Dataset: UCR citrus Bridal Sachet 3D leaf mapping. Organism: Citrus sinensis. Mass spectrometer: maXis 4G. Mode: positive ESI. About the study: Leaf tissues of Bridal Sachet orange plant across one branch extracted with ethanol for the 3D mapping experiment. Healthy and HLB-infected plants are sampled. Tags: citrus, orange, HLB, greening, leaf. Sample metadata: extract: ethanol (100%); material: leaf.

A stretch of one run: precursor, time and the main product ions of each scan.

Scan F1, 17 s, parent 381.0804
[[116.0652,3.1]|[145.0538,0.9]|[176.0648,0.9]|[185.0516,1.1]|[219.0260,1.1]|[220.1199,1.0]|[241.0471,0.8]|[287.0508,0.8]|[289.0734,1.2]|[379.0042,0.9]|[379.0612,1.3]|[379.0943,3.1]|[379.1387,11.4]|[381.0797,100.0]]

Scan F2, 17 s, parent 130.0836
[[84.0395,4.3]|[84.0766,27.4]|[86.0903,1.2]|[130.0836,100.0]]

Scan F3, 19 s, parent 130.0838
[[82.0628,2.4]|[84.0398,10.3]|[84.0751,29.7]|[85.0764,2.4]|[101.0187,1.7]|[101.0613,2.3]|[111.0402,1.3]|[113.0559,2.3]|[130.0837,100.0]]

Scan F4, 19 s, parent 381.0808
[[85.0221,3.3]|[116.0466,3.8]|[116.0685,17.1]|[117.0672,3.5]|[175.0786,3.3]|[217.0157,4.4]|[218.0848,4.0]|[231.0466,3.4]|[232.0585,4.3]|[263.0969,3.4]|[278.9713,4.5]|[281.0183,4.3]|[379.1332,7.4]|[381.0821,100.0]]

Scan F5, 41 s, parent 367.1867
[[105.0309,47.0]|[160.0704,86.3]|[178.0496,62.7]|[185.0386,33.3]|[215.0715,39.2]|[231.0485,43.1]|[250.9269,41.2]|[285.1254,31.4]|[288.0436,84.3]|[295.0347,41.2]|[321.0394,43.1]|[322.1314,100.0]|[365.0997,78.4]|[365.1542,60.8]]

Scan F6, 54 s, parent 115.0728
[[90.9470,14.0]|[97.0614,33.6]|[108.9556,7.3]|[115.0717,100.0]]

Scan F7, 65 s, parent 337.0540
[[105.0331,14.4]|[193.0505,9.7]|[200.9873,5.6]|[219.0123,10.6]|[234.9741,5.0]|[250.0246,7.9]|[257.0979,5.9]|[287.0317,5.6]|[294.9744,4.7]|[333.8864,6.2]|[337.0569,100.0]]

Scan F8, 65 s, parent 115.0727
[[90.9464,13.3]|[97.0611,71.9]|[108.9509,11.3]|[115.0703,100.0]]

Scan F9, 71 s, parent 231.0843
[[109.0641,8.5]|[130.0460,7.8]|[144.0063,9.3]|[149.0568,8.1]|[159.9628,11.2]|[162.9664,9.7]|[165.9419,8.5]|[171.0703,8.1]|[172.0536,12.8]|[206.9690,10.9]|[209.0698,9.3]|[220.0725,11.6]|[231.0822,100.0]]

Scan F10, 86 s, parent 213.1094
[[81.0676,7.6]|[151.1095,9.2]|[173.0435,11.6]|[177.1020,7.9]|[213.1089,100.0]]

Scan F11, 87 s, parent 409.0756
[[88.0331,7.9]|[117.0316,15.1]|[145.0229,23.2]|[149.0554,7.9]|[162.0398,8.6]|[177.0187,8.4]|[177.0529,58.8]|[199.0365,45.2]|[211.1343,11.0]|[233.0261,27.3]|[281.1047,11.5]|[323.0087,12.2]|[407.1874,15.6]|[409.0781,100.0]]

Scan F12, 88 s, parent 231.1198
[[84.0744,8.9]|[124.0855,5.2]|[140.0137,10.0]|[177.0573,6.7]|[190.9852,7.0]|[215.0903,8.1]|[219.0317,9.3]|[231.1221,100.0]]

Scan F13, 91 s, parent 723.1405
[[145.0258,20.4]|[148.0492,9.2]|[177.0531,49.4]|[178.0581,12.0]|[178.0887,7.5]|[199.0325,28.6]|[218.9766,7.3]|[233.0253,27.4]|[305.0263,10.6]|[337.0570,25.8]|[409.0746,100.0]|[410.0831,18.8]|[533.0701,7.0]|[617.0696,6.8]]

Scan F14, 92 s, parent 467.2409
[[85.0234,10.1]|[160.0761,18.1]|[177.0537,8.0]|[178.0540,4.7]|[178.0885,9.9]|[179.1496,5.6]|[224.0789,5.2]|[278.1081,4.7]|[287.1366,7.1]|[327.0455,7.5]|[362.0316,4.7]|[383.0206,7.7]|[465.1896,9.9]|[467.2388,100.0]]

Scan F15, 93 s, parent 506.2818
[[89.0557,6.8]|[133.0822,14.8]|[327.2030,100.0]|[328.2072,13.8]|[506.2838,17.9]]

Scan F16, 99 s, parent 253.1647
[[85.0617,5.6]|[89.0525,10.5]|[98.9711,19.2]|[103.0718,25.6]|[116.9806,7.4]|[133.0902,5.9]|[145.0256,31.2]|[146.0436,8.7]|[149.0632,13.5]|[150.0601,8.4]|[153.0072,7.2]|[177.0018,20.7]|[177.0543,100.0]|[248.9962,9.7]]

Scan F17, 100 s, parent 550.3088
[[89.0550,10.8]|[133.0819,16.2]|[134.0846,7.7]|[175.1080,4.8]|[177.0493,7.7]|[177.1116,13.1]|[219.1180,4.7]|[221.1419,5.2]|[283.1791,12.4]|[371.2272,100.0]|[372.2309,36.7]|[393.2124,8.5]|[509.2240,8.3]|[550.3121,42.2]]

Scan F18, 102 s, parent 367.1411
[[85.0214,38.2]|[113.0185,15.5]|[116.9984,15.9]|[127.0370,30.9]|[145.0458,36.8]|[160.0816,17.3]|[171.1341,23.2]|[207.0636,33.2]|[245.0888,21.4]|[245.1017,25.9]|[263.1241,38.2]|[305.1189,28.2]|[305.1409,45.9]|[367.1424,100.0]]

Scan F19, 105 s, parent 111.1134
[[83.0830,14.4]|[93.0600,4.8]|[96.0037,10.8]|[111.1133,100.0]]

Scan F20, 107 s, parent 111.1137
[[83.0803,14.7]|[87.0016,11.8]|[93.0657,6.6]|[111.1132,100.0]]

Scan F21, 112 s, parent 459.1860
[[105.0124,11.2]|[160.9585,9.6]|[181.0751,10.9]|[191.1550,10.3]|[197.0470,9.6]|[211.1363,10.3]|[289.0561,29.2]|[330.0745,9.6]|[395.1716,17.9]|[413.1885,10.3]|[440.1334,9.6]|[457.1650,100.0]|[457.2081,9.9]|[459.1843,64.1]]

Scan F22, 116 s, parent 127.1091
[[98.9714,10.0]|[99.0397,7.1]|[109.0956,71.2]|[110.1039,5.4]|[127.1090,100.0]]

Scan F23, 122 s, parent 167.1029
[[84.9548,19.6]|[87.0372,7.1]|[95.0486,8.0]|[109.0991,7.4]|[111.0801,9.5]|[143.9982,23.6]|[149.0915,7.1]|[157.8705,3.4]|[167.1055,100.0]]

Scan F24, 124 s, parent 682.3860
[[133.0824,33.0]|[301.1357,16.5]|[337.0639,12.6]|[337.1349,22.1]|[415.2596,29.9]|[457.1100,15.1]|[503.3089,87.7]|[504.3036,15.4]|[543.1042,12.3]|[561.1138,12.0]|[663.1530,25.7]|[680.2404,15.4]|[680.3365,19.8]|[682.3915,100.0]]

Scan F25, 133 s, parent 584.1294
[[149.0950,35.0]|[181.1192,26.5]|[183.1467,26.5]|[188.0213,25.6]|[305.0869,25.6]|[313.0768,32.5]|[317.2062,25.6]|[433.0991,60.7]|[437.0883,42.7]|[455.0593,42.7]|[455.1035,100.0]|[509.1164,27.3]|[556.8670,31.6]|[581.1801,31.6]]

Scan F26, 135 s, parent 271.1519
[[122.0383,2.2]|[126.0861,2.3]|[136.9236,1.8]|[152.0590,1.8]|[158.9959,2.3]|[163.0274,1.7]|[174.9747,0.9]|[193.0283,1.7]|[196.0917,2.6]|[201.9891,1.5]|[247.0856,10.6]|[252.0897,6.1]|[271.1514,100.0]]

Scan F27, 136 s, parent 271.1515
[[83.0370,3.1]|[130.9975,1.3]|[135.0801,2.1]|[138.1095,2.1]|[151.0743,1.6]|[191.0201,1.4]|[196.0803,1.3]|[209.0143,1.9]|[217.0862,1.4]|[241.0462,1.9]|[247.0876,6.4]|[259.0040,1.6]|[265.0841,1.9]|[271.1527,100.0]]

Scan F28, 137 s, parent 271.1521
[[133.0118,1.1]|[138.0161,0.9]|[152.0716,1.0]|[162.0480,1.1]|[176.9988,1.5]|[195.0216,1.1]|[212.0868,1.1]|[212.9958,0.9]|[247.0929,3.9]|[251.0916,1.3]|[252.0915,1.9]|[253.1995,0.9]|[259.0688,1.0]|[271.1523,100.0]]

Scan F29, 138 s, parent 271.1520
[[124.0930,1.3]|[127.0360,1.4]|[151.0351,1.2]|[175.0166,1.3]|[175.0710,1.3]|[180.1534,1.3]|[181.0394,1.2]|[181.0553,1.2]|[202.1199,1.1]|[213.0327,1.6]|[252.0917,3.2]|[258.0757,1.2]|[259.0484,1.4]|[271.1520,100.0]]

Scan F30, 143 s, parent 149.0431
[[75.0206,6.1]|[93.0320,7.6]|[114.9990,4.4]|[121.0129,6.1]|[133.0122,26.3]|[134.0105,6.1]|[135.0076,7.3]|[149.0420,100.0]]

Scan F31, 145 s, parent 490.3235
[[90.0599,16.1]|[103.0690,27.0]|[133.0801,17.7]|[145.0468,15.3]|[146.0542,14.5]|[175.0383,21.4]|[177.1079,38.3]|[207.0694,15.3]|[223.0667,15.7]|[463.2261,15.3]|[473.2891,100.0]|[487.2128,35.9]|[488.2254,21.8]|[490.3283,95.2]]

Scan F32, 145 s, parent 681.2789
[[259.1057,77.3]|[286.1320,14.4]|[301.1180,61.3]|[303.0847,14.0]|[313.1174,18.1]|[319.1342,52.7]|[320.1259,26.3]|[328.1150,17.7]|[337.1391,100.0]|[338.1493,20.2]|[523.2460,14.0]|[526.2244,16.5]|[661.5707,16.9]|[663.2632,34.6]]

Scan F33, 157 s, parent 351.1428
[[83.0440,7.2]|[105.0682,8.9]|[109.0249,9.1]|[126.9961,17.5]|[155.1015,13.3]|[227.0713,7.2]|[239.0521,7.8]|[247.1277,71.2]|[248.1312,10.0]|[250.0654,8.3]|[265.1456,27.4]|[266.1477,9.4]|[272.0522,7.2]|[351.1433,100.0]]

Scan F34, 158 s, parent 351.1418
[[98.9732,7.3]|[126.9985,20.3]|[221.1385,7.8]|[227.1092,9.1]|[241.0195,7.0]|[247.1324,100.0]|[265.1400,17.1]|[266.1542,6.2]|[271.0600,14.8]|[272.0570,5.9]|[272.1339,6.1]|[273.0807,6.2]|[299.0467,5.5]|[351.1452,83.3]]

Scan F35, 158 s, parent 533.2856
[[103.0694,7.3]|[147.0941,3.4]|[149.0932,3.4]|[160.0752,4.5]|[175.0339,4.3]|[207.0577,4.1]|[339.2395,3.3]|[352.1453,3.1]|[367.1199,5.0]|[516.1840,3.5]|[517.3231,14.5]|[518.3444,4.2]|[531.2532,3.6]|[533.2876,100.0]]

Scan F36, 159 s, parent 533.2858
[[89.0541,41.0]|[103.0789,17.2]|[121.0977,11.3]|[133.0823,17.9]|[144.0853,13.2]|[147.0990,21.7]|[160.0717,14.6]|[177.0471,10.4]|[177.1083,25.2]|[191.1286,12.0]|[367.1099,11.6]|[517.3218,90.8]|[518.3206,32.5]|[533.2900,100.0]]

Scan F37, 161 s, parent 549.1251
[[143.1261,14.4]|[205.0495,18.0]|[281.0562,13.4]|[313.0721,52.4]|[314.0811,17.1]|[328.0471,13.1]|[343.0819,89.8]|[344.0905,18.0]|[373.0975,26.6]|[385.0899,13.8]|[427.1002,18.0]|[526.9857,15.4]|[531.2866,14.8]|[549.1301,100.0]]

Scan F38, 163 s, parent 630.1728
[[85.0235,6.8]|[129.0523,7.7]|[147.0624,7.8]|[153.0158,15.6]|[177.0534,8.7]|[303.0876,100.0]|[304.0885,11.9]|[331.1041,7.1]|[431.1347,10.3]|[449.1443,15.3]|[465.1392,21.1]|[476.1161,35.4]|[477.1189,10.0]|[630.1721,18.5]]

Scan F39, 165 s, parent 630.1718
[[85.0224,6.8]|[129.0517,11.1]|[153.0151,14.5]|[177.0519,6.7]|[303.0872,100.0]|[304.0900,14.7]|[431.1305,7.5]|[449.1428,15.5]|[465.1413,19.2]|[466.1416,7.5]|[476.1181,30.1]|[477.1211,4.8]|[611.1888,4.7]|[630.1696,11.9]]

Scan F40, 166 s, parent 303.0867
[[131.0432,6.3]|[136.0487,7.7]|[137.0573,6.4]|[149.0643,6.4]|[153.0149,36.5]|[162.0359,3.6]|[171.0291,13.8]|[177.0529,34.3]|[178.0605,3.6]|[201.0504,5.5]|[202.0576,4.5]|[220.0821,4.4]|[258.1636,3.4]|[303.0886,100.0]]

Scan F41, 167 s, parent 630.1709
[[85.0228,8.1]|[129.0519,16.3]|[147.0648,7.5]|[153.0141,18.2]|[177.0525,15.6]|[303.0870,100.0]|[304.0904,15.5]|[331.0986,7.4]|[377.0546,6.8]|[431.1343,6.4]|[449.1460,17.8]|[465.1401,23.8]|[476.1176,21.6]|[630.1721,14.3]]

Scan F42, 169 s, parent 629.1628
[[129.0507,35.0]|[177.0558,28.7]|[258.0529,18.5]|[286.0481,35.4]|[301.0750,82.3]|[302.0777,19.3]|[303.0881,100.0]|[375.0423,23.2]|[377.0578,17.7]|[393.0510,64.2]|[449.1498,24.4]|[463.1241,79.5]|[475.1071,20.5]|[627.3563,90.5]]

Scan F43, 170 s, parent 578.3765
[[89.0544,19.1]|[103.0744,21.0]|[133.0830,13.5]|[147.1003,11.9]|[177.1143,14.1]|[262.1699,11.3]|[271.0555,12.9]|[273.1426,10.7]|[312.1620,13.8]|[330.1223,10.7]|[373.0857,15.7]|[561.3538,47.3]|[562.3528,40.1]|[578.3824,100.0]]

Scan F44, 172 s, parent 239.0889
[[117.0864,12.2]|[203.1324,9.9]|[205.9051,4.9]|[220.0656,6.8]|[239.0914,100.0]]

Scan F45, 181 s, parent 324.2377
[[101.0890,15.8]|[115.0724,26.0]|[117.0861,100.0]|[123.0823,14.0]|[124.0787,11.6]|[162.0953,11.6]|[175.1319,24.6]|[176.8015,15.3]|[191.1237,13.0]|[301.9572,13.5]|[307.2166,15.8]|[309.1607,13.0]|[309.2261,95.8]|[310.2303,22.8]]

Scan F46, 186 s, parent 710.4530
[[103.0684,12.2]|[117.0879,9.5]|[155.1095,8.9]|[204.0673,13.7]|[221.0822,11.8]|[349.2368,14.6]|[350.1165,10.1]|[350.2370,8.6]|[353.1110,24.3]|[367.2445,20.0]|[391.1057,27.9]|[554.2491,8.9]|[694.4294,11.4]|[710.4587,100.0]]

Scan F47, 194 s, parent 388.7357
[[89.0555,34.0]|[103.0700,100.0]|[120.0920,31.0]|[133.0505,32.0]|[185.0887,39.0]|[203.0742,36.0]|[210.1152,32.0]|[240.1112,40.0]|[243.1626,32.0]|[254.1398,47.0]|[273.1978,35.0]|[340.0971,33.0]|[371.2430,36.0]|[377.7414,65.0]]

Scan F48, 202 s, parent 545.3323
[[243.1647,11.9]|[292.1501,8.4]|[311.1730,7.1]|[355.2083,8.1]|[365.2638,9.1]|[388.6930,8.4]|[459.2184,7.4]|[460.1025,7.6]|[499.0122,9.1]|[511.2904,8.4]|[513.7938,8.1]|[532.8049,7.4]|[543.3120,50.0]|[545.3279,100.0]]

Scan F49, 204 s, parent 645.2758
[[177.0551,2.9]|[204.1106,3.1]|[207.0647,3.2]|[243.0867,3.0]|[250.1004,4.1]|[281.1682,3.2]|[421.1200,3.5]|[421.1485,3.1]|[459.2283,4.7]|[483.2130,7.0]|[642.2570,3.3]|[643.2126,3.9]|[643.3025,3.0]|[645.2747,100.0]]

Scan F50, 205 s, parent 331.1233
[[130.9984,18.2]|[146.1048,11.4]|[149.0549,16.4]|[156.0382,21.4]|[158.9957,14.6]|[161.0060,11.7]|[178.1466,12.1]|[250.0928,40.6]|[281.1111,17.1]|[289.0829,11.0]|[299.1176,19.9]|[317.1036,12.5]|[321.1675,11.4]|[331.1218,100.0]]

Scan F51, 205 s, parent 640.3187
[[97.0227,7.9]|[127.0389,9.0]|[163.0614,9.2]|[207.0636,9.0]|[219.0981,8.7]|[281.1756,100.0]|[282.1805,14.5]|[293.1063,6.7]|[299.1835,8.4]|[316.0603,14.9]|[331.0833,36.3]|[333.0874,7.2]|[483.2256,13.3]|[637.2257,6.9]]

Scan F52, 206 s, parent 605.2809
[[89.0573,11.5]|[205.1994,16.4]|[207.1354,26.7]|[208.1425,11.5]|[225.1506,10.9]|[259.1731,10.3]|[281.1742,100.0]|[282.1795,30.7]|[295.1873,10.9]|[307.1026,11.5]|[379.2076,11.5]|[425.2096,17.5]|[443.2376,37.1]|[444.2217,10.9]]

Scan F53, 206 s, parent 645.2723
[[129.0535,8.1]|[131.0854,9.3]|[141.0742,9.9]|[167.1051,14.5]|[201.1407,8.4]|[207.0613,12.5]|[215.0786,8.7]|[445.6539,9.9]|[459.1384,10.2]|[483.2169,15.1]|[491.7635,9.6]|[525.2964,8.7]|[643.2723,9.3]|[645.2765,100.0]]

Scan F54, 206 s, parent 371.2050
[[107.0817,13.4]|[167.0779,14.8]|[173.0010,10.5]|[178.0548,10.0]|[194.9223,9.6]|[195.0742,12.9]|[235.1284,9.6]|[271.1195,11.0]|[303.1461,10.0]|[323.0221,11.5]|[325.1547,19.1]|[340.1736,17.2]|[362.1113,14.8]|[371.2045,100.0]]

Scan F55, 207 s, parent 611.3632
[[123.1136,38.5]|[149.1328,18.9]|[151.1095,14.5]|[165.1266,26.6]|[169.1235,25.3]|[279.2735,14.0]|[289.2555,78.8]|[291.2690,27.4]|[307.2639,100.0]|[308.2669,23.8]|[309.2751,20.4]|[327.2859,34.6]|[328.2862,17.6]|[590.7520,14.0]]

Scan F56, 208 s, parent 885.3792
[[146.0584,18.2]|[157.0922,25.5]|[172.1125,12.5]|[187.1196,8.5]|[239.1193,9.9]|[243.1165,8.0]|[261.1163,8.8]|[286.1569,21.8]|[330.1431,15.8]|[331.1497,8.7]|[385.1744,19.1]|[453.1878,10.7]|[605.2302,7.8]|[885.3774,100.0]]

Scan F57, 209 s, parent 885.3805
[[103.0502,8.9]|[146.0575,11.4]|[147.1404,7.2]|[207.0538,7.6]|[250.1131,8.3]|[299.0289,8.5]|[312.1416,7.8]|[330.1455,11.2]|[449.1667,7.4]|[483.0812,7.8]|[548.2291,7.6]|[605.2582,7.8]|[716.7936,11.4]|[885.3918,100.0]]

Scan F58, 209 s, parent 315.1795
[[149.0606,10.8]|[158.9947,7.1]|[202.0816,3.7]|[216.0968,7.1]|[219.0174,5.7]|[269.1302,6.4]|[295.2257,4.8]|[296.1719,3.9]|[303.1081,5.7]|[313.1443,12.4]|[315.1799,100.0]]

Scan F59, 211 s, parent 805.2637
[[129.0529,25.0]|[149.0606,31.9]|[153.0206,25.3]|[153.0494,20.9]|[179.0341,24.0]|[195.0263,16.6]|[195.0611,29.0]|[263.0651,13.3]|[303.0881,10.8]|[311.0909,13.5]|[313.0773,11.6]|[479.1392,13.1]|[497.1452,100.0]|[498.1479,20.3]]

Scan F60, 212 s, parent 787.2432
[[85.0253,16.9]|[129.0504,23.3]|[130.0599,11.5]|[153.0155,23.3]|[177.0555,27.1]|[279.0680,22.0]|[283.0977,27.1]|[302.2235,13.1]|[311.0909,100.0]|[479.0842,17.8]|[479.1339,71.3]|[641.1820,13.7]|[655.2170,16.2]|[743.3993,18.8]]

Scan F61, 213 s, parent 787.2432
[[153.0178,33.9]|[193.0534,12.0]|[207.0048,13.5]|[245.0436,10.5]|[272.1094,12.6]|[279.0708,19.9]|[280.0856,17.5]|[311.0895,100.0]|[312.0960,15.5]|[355.0858,10.8]|[479.1375,33.6]|[480.1616,19.6]|[785.3503,16.4]|[785.4478,13.7]]

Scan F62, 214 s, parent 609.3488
[[95.0816,15.6]|[133.0974,17.6]|[139.1091,15.9]|[151.1098,20.0]|[153.1263,20.3]|[181.1226,10.6]|[207.0635,12.6]|[289.2535,23.8]|[305.2455,10.1]|[307.2670,100.0]|[308.2746,11.2]|[325.2769,19.6]|[326.2772,17.0]|[343.2848,10.8]]

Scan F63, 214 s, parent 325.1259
[[81.0663,5.9]|[109.0965,9.1]|[142.9979,5.9]|[166.0718,5.3]|[177.0070,5.5]|[191.1253,7.7]|[199.1069,5.9]|[208.1141,5.5]|[244.9332,7.3]|[278.1421,6.5]|[300.1363,9.7]|[309.1398,5.9]|[315.1428,10.5]|[325.1264,100.0]]

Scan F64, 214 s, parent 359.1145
[[133.0789,6.3]|[246.0479,7.0]|[251.8509,6.5]|[280.9912,6.3]|[298.0556,6.8]|[298.0810,10.4]|[301.0503,6.5]|[314.0502,11.7]|[326.0384,7.0]|[328.0548,6.5]|[329.0658,12.5]|[343.0847,7.3]|[344.0838,16.2]|[359.1153,100.0]]

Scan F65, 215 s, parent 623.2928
[[107.0742,5.0]|[161.0916,5.1]|[161.1280,7.1]|[163.0610,5.3]|[171.1159,4.0]|[207.1377,6.1]|[208.1380,3.9]|[281.1760,100.0]|[282.1763,15.9]|[299.1881,43.6]|[300.1899,11.8]|[305.2440,4.4]|[307.2596,5.0]|[323.2664,4.6]]

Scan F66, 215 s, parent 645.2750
[[85.0251,5.9]|[173.0700,4.9]|[206.0806,6.9]|[226.0475,4.4]|[226.0917,5.2]|[281.1854,4.8]|[285.1274,4.2]|[300.2453,4.4]|[318.0973,4.2]|[483.2140,18.1]|[534.3730,4.5]|[603.3246,5.7]|[643.2787,7.4]|[645.2791,100.0]]

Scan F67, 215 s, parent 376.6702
[[177.1616,6.6]|[178.0804,7.7]|[217.0917,7.5]|[289.1491,7.7]|[296.0638,8.6]|[305.1285,7.5]|[332.1459,15.6]|[333.6685,10.1]|[340.6661,9.0]|[345.6522,6.8]|[354.6513,25.7]|[355.1514,28.6]|[356.6528,7.7]|[376.6689,100.0]]

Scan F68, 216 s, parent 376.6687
[[145.0492,6.5]|[164.1015,5.7]|[193.0706,5.5]|[201.0537,6.7]|[223.0298,5.9]|[237.0298,6.9]|[249.1031,8.0]|[266.1330,6.7]|[347.6623,6.7]|[353.6743,6.5]|[354.6552,26.9]|[355.1540,7.6]|[356.6512,5.9]|[376.6717,100.0]]

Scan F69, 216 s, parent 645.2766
[[103.0352,8.1]|[127.0348,7.8]|[176.0827,10.3]|[185.0598,10.0]|[191.0935,13.4]|[204.0637,8.8]|[206.0750,11.2]|[215.0987,8.4]|[243.1132,18.8]|[265.1133,10.6]|[303.1361,21.3]|[397.3005,8.1]|[523.1610,10.9]|[645.2709,100.0]]

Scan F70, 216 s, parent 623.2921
[[113.0921,11.7]|[147.0809,20.3]|[207.0631,18.2]|[281.1763,100.0]|[282.1822,17.9]|[299.1863,53.6]|[307.2632,20.3]|[323.2589,11.3]|[354.6644,14.1]|[390.1380,11.7]|[395.1336,11.3]|[543.1144,12.0]|[603.0505,14.1]|[620.4496,15.8]]

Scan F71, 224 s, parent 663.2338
[[91.0515,13.7]|[93.0606,12.8]|[121.0987,13.4]|[149.0965,100.0]|[150.0981,21.5]|[305.0691,15.3]|[311.1472,11.8]|[353.0832,18.1]|[354.0925,16.2]|[361.0891,18.1]|[410.0624,11.2]|[493.1106,10.6]|[522.6542,10.9]|[661.2680,19.0]]

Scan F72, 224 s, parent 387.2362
[[116.9842,1.8]|[119.0946,1.7]|[157.0834,1.2]|[231.1415,1.2]|[265.2210,1.7]|[269.1239,2.4]|[275.1365,1.5]|[292.1274,1.3]|[326.1565,1.2]|[346.9109,1.3]|[351.0153,1.4]|[368.2703,2.1]|[376.1671,1.3]|[387.2374,100.0]]

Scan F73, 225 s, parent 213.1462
[[84.9586,13.9]|[89.0580,12.0]|[194.0865,9.1]|[195.1294,15.3]|[213.1445,100.0]]

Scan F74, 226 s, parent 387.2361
[[103.0324,1.3]|[117.0883,1.7]|[173.1303,1.6]|[177.1147,1.5]|[202.0099,2.0]|[202.1117,1.4]|[226.9970,1.3]|[262.0999,1.3]|[269.1358,3.1]|[335.1692,2.1]|[339.0814,1.5]|[344.1098,2.1]|[368.2766,1.1]|[387.2374,100.0]]

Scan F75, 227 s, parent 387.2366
[[161.0521,2.3]|[173.9651,1.7]|[207.0634,3.2]|[247.1416,1.8]|[269.1337,3.6]|[275.2077,1.9]|[287.1146,1.9]|[303.0404,1.8]|[309.1265,3.4]|[334.0852,2.5]|[349.2330,1.9]|[370.3274,2.5]|[372.1302,2.2]|[387.2357,100.0]]

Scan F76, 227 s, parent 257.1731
[[99.0383,14.7]|[116.0702,9.2]|[190.9980,10.6]|[211.1281,17.9]|[213.9767,12.8]|[226.1244,9.2]|[242.9967,11.5]|[255.1537,14.2]|[257.1736,100.0]]

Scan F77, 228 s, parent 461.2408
[[79.0451,8.3]|[133.0824,8.8]|[135.1030,8.5]|[145.0473,8.1]|[147.1135,18.1]|[161.1240,7.3]|[177.0536,8.1]|[189.1264,14.1]|[207.1390,16.3]|[281.1758,100.0]|[282.1745,17.8]|[283.1756,8.1]|[433.1153,7.8]|[443.0372,7.6]]

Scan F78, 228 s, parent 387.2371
[[126.0883,10.3]|[159.0751,9.1]|[184.1113,11.9]|[229.1726,9.1]|[241.9939,9.1]|[269.1050,11.9]|[293.2176,8.7]|[300.1305,9.1]|[307.0382,8.7]|[329.1199,10.7]|[362.0619,9.9]|[368.0856,22.9]|[385.1414,12.6]|[387.2352,100.0]]

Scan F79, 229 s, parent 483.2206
[[105.0173,12.3]|[124.0808,13.7]|[135.1187,20.3]|[136.0480,14.5]|[147.1101,13.7]|[148.9021,14.5]|[149.1302,11.9]|[166.0781,18.1]|[173.1226,13.7]|[217.1054,14.1]|[244.0162,13.2]|[309.0189,17.2]|[312.0315,11.9]|[483.2214,100.0]]

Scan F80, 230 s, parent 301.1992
[[121.0671,12.0]|[153.0195,5.4]|[199.1550,8.1]|[210.0914,9.0]|[213.1072,5.1]|[227.1074,6.3]|[265.0887,5.7]|[268.0489,9.0]|[271.1019,6.9]|[282.1778,6.3]|[283.1621,9.3]|[299.1405,6.0]|[299.1892,6.6]|[301.2000,100.0]]

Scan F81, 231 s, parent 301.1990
[[177.0040,12.0]|[205.0421,12.7]|[207.0641,11.2]|[256.0124,15.5]|[260.9793,9.6]|[261.0922,4.4]|[285.1041,7.2]|[301.1984,100.0]]

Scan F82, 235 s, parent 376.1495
[[130.0616,19.9]|[131.0674,8.7]|[149.9863,4.4]|[180.0603,3.4]|[190.0313,3.7]|[201.0641,4.3]|[246.0822,3.4]|[262.1036,4.8]|[274.1263,5.2]|[304.1115,4.7]|[339.1033,3.9]|[352.6976,3.6]|[374.1525,7.8]|[376.1479,100.0]]

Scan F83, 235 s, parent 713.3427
[[125.0701,5.2]|[155.0813,5.5]|[159.0907,18.1]|[195.1119,3.4]|[256.1439,12.8]|[284.1413,7.7]|[381.1929,11.7]|[431.2153,3.9]|[588.2913,4.8]|[616.2856,3.8]|[642.3104,6.9]|[685.3494,20.8]|[686.3507,11.8]|[713.3472,100.0]]

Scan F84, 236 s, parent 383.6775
[[136.0705,3.7]|[183.1321,4.1]|[189.0486,2.9]|[209.1068,2.9]|[222.0645,3.0]|[253.1288,2.9]|[260.0870,3.5]|[297.1507,3.2]|[338.1547,3.9]|[352.6570,2.9]|[369.6796,14.5]|[374.6701,4.2]|[376.6844,3.6]|[383.6786,100.0]]

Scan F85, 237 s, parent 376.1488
[[130.0631,25.4]|[130.9955,6.5]|[213.0798,5.0]|[231.0680,4.6]|[280.1283,4.9]|[295.0918,4.4]|[324.1718,4.4]|[329.1408,5.2]|[335.1034,4.0]|[341.1451,5.0]|[362.1576,4.0]|[366.1243,6.0]|[374.1704,8.0]|[376.1493,100.0]]

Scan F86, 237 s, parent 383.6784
[[130.0425,11.8]|[134.0374,15.3]|[183.0387,13.8]|[213.0066,12.3]|[245.1502,12.8]|[286.0640,15.8]|[302.1399,13.3]|[304.1317,14.8]|[307.1109,13.3]|[368.6801,12.3]|[374.6718,14.3]|[376.6723,14.8]|[379.1879,23.6]|[383.6790,100.0]]

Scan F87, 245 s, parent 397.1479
[[81.0709,7.8]|[157.0586,7.8]|[178.1252,6.3]|[181.1017,6.0]|[197.0255,9.0]|[308.0942,8.4]|[325.1324,22.4]|[349.1760,7.5]|[370.3299,7.8]|[374.2806,6.0]|[375.2193,7.8]|[379.1421,6.3]|[382.2973,7.2]|[397.1521,100.0]]

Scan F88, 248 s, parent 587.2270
[[109.0252,19.8]|[117.0683,38.2]|[127.0287,18.8]|[131.0778,15.5]|[131.1154,17.4]|[159.1149,100.0]|[160.1194,19.8]|[177.1286,39.6]|[197.0910,15.5]|[371.1099,22.7]|[389.1601,39.6]|[407.1798,29.0]|[414.0033,16.4]|[526.1674,15.9]]

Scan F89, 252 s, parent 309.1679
[[93.0684,10.6]|[101.0603,17.9]|[223.0884,5.3]|[230.0793,9.2]|[233.1505,7.7]|[257.0370,11.6]|[263.1964,10.6]|[267.0086,11.6]|[290.2182,15.5]|[292.1440,10.1]|[309.1684,100.0]]

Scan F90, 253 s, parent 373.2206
[[153.0227,6.5]|[174.0689,5.2]|[224.0798,5.6]|[229.1462,6.0]|[244.0943,21.4]|[267.0964,5.4]|[281.0254,6.0]|[293.1339,5.2]|[299.2480,5.2]|[325.1230,21.6]|[326.1244,13.9]|[333.1250,14.7]|[339.6532,7.3]|[373.2174,100.0]]

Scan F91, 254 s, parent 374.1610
[[109.0942,20.0]|[127.0401,20.0]|[160.0476,16.8]|[171.0642,16.1]|[180.0709,51.0]|[196.0500,26.5]|[219.0494,19.4]|[244.0949,21.3]|[273.1666,20.6]|[325.1206,100.0]|[334.1532,18.7]|[347.0324,18.7]|[365.1706,25.8]|[374.1602,52.3]]
